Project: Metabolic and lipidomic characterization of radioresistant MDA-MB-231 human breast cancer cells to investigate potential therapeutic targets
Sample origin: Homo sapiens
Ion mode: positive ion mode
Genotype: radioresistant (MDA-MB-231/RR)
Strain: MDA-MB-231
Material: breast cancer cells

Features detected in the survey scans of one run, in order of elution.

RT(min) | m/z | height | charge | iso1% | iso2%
0.72 | 663.0 | 1.3e4 | - | - | -
0.72 | 841.0 | 2.4e4 | - | - | -
0.72 | 614.3 | 2.3e4 | - | - | -
0.72 | 614.8 | 2.3e4 | - | - | -
0.72 | 794.4 | 2.1e4 | - | - | -
0.72 | 705.4 | 2.1e4 | - | - | -
0.72 | 703.8 | 1.7e4 | - | - | -
0.72 | 783.8 | 1.7e4 | - | - | -
0.72 | 809.3 | 1.7e4 | - | - | -
0.72 | 814.0 | 1.7e4 | - | - | -
0.72 | 1027.7 | 1.6e4 | - | - | -
0.72 | 628.8 | 1.5e4 | - | - | -
0.72 | 692.3 | 1.5e4 | - | - | -
0.72 | 702.8 | 1.4e4 | - | - | -
0.72 | 716.4 | 1.4e4 | - | - | -
0.72 | 921.5 | 1.4e4 | - | - | -
0.72 | 1007.6 | 1.2e4 | - | - | -
0.73 | 576.5 | 2.6e4 | - | - | -
0.73 | 1035.0 | 2.5e4 | 1 | 90 | -
0.73 | 615.1 | 2.2e4 | - | - | -
0.73 | 777.2 | 2.2e4 | - | - | -
0.73 | 640.8 | 2.0e4 | - | - | -
0.73 | 748.0 | 1.9e4 | - | - | -
0.73 | 642.3 | 1.8e4 | - | - | -
0.73 | 796.9 | 1.8e4 | - | - | -
0.73 | 606.4 | 1.8e4 | - | - | -
0.73 | 777.3 | 1.7e4 | - | - | -
0.73 | 1045.0 | 1.6e4 | - | - | -
0.73 | 522.5 | 1.6e4 | - | - | -
0.73 | 1069.8 | 1.4e4 | - | - | -
0.73 | 836.5 | 1.4e4 | - | - | -
0.73 | 845.3 | 1.3e4 | - | - | -
0.73 | 920.3 | 1.3e4 | - | - | -
0.73 | 701.9 | 1.2e4 | - | - | -
0.73 | 959.5 | 1.2e4 | - | - | -
0.73 | 779.2 | 1.2e4 | - | - | -
0.73 | 810.4 | 2.3e4 | - | - | -
0.73 | 611.4 | 2.2e4 | - | - | -
0.73 | 746.2 | 1.9e4 | - | - | -
0.73 | 627.9 | 1.8e4 | - | - | -
